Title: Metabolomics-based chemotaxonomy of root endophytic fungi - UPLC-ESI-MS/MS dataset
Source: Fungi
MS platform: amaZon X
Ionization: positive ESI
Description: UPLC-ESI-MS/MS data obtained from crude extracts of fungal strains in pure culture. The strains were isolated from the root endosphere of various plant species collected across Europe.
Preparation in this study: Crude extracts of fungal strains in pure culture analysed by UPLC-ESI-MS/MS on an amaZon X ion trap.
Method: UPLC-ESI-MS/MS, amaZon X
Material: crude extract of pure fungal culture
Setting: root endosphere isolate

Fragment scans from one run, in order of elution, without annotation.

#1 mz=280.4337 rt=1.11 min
119.9918,3  138.0604,2  147.9824,3  149.0051,2  149.9887,2  153.0089,11  154.0113,3  180.0344,100  181.0062,9  182.0431,12  204.9570,2  207.1261,2  229.9714,2  231.0320,3  238.0485,2  249.0533,3  252.1218,3  261.0656,3  263.1884,3

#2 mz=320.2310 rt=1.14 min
150.1177,4  162.0070,18  165.0626,3  189.9358,11  191.0192,5  199.9595,3  228.1979,3  256.1664,3  272.0761,13  278.0386,2  289.0489,4  290.0723,100  291.0997,12  300.1280,4  301.1350,2  302.0864,4  303.0891,2

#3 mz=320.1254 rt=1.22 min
149.1126,2  161.9497,14  181.0488,5  190.0114,11  221.1759,3  250.9720,3  272.1749,6  277.8343,2  289.0922,5  290.0647,100  291.1824,11  300.0976,2  301.9886,2

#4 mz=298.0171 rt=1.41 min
147.9561,2  153.0423,3  180.0235,55  181.0400,4  181.9994,5  252.0954,3  278.9811,4  280.0338,100  281.0746,6

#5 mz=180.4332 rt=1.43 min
103.0518,39  120.1342,15  148.1042,9  151.0105,100  152.9874,88  158.8656,60  160.8670,24

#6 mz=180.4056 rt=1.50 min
103.0418,10  117.9890,12  120.0098,100  121.0213,15  148.0676,45  150.1154,11  152.9149,47  159.0110,4  160.9253,38  161.9585,20  166.0535,12

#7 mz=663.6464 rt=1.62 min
333.9905,4  381.1273,4  418.1241,6  495.2516,26  496.0894,11  496.3236,7  497.2898,5  535.8035,4  551.2670,76  552.2357,32  553.2371,11  599.5178,6  599.9745,4  607.2524,100  607.5531,6  607.8678,5  608.2465,31  619.7729,5  626.0676,6  626.8597,4  637.4630,4  641.3031,5

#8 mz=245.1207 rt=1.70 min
105.0911,11  109.1148,10  120.0386,95  130.9883,3  134.9998,12  135.9643,12  146.9905,22  150.1779,15  163.0701,13  168.9905,9  172.0221,8  186.0842,16  187.0842,15  198.9263,4  199.9319,10  204.0845,35  215.0597,24  216.0529,12  217.0810,100  224.9975,13  227.1164,14  243.0333,27

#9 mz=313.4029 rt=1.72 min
109.1210,26  123.0843,17  135.0540,21  136.1810,14  137.1466,14  155.9950,18  188.0882,21  193.8655,13  199.9680,91  211.9760,23  221.9281,15  239.1717,29  256.0135,100  257.1964,41  266.0844,13  277.0822,33  288.8161,20  295.0225,55  295.3075,61  295.9824,17  296.6933,14  296.9688,24

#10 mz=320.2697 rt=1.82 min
162.0136,18  180.9743,5  187.9367,3  189.9617,7  192.0213,2  194.9594,2  211.0378,6  256.7419,4  257.0876,2  272.0145,4  290.0580,100  291.0568,10  297.8305,2  301.1131,15  301.9635,3  306.2096,2

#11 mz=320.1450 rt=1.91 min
161.9614,20  165.0445,2  188.9906,2  190.0234,15  191.8955,3  211.0529,9  237.0215,3  264.9126,3  265.1824,2  268.8254,3  272.0334,6  280.0670,4  282.9907,2  290.0444,100  291.1261,9  292.0011,2  300.0876,3  300.2474,2  301.0716,29  302.0578,7  303.0477,5  304.9282,4

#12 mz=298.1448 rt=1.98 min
153.0704,4  180.0088,47  181.0414,5  182.0907,3  230.0448,2  252.1416,2  279.2792,8  280.0426,100  281.0108,11
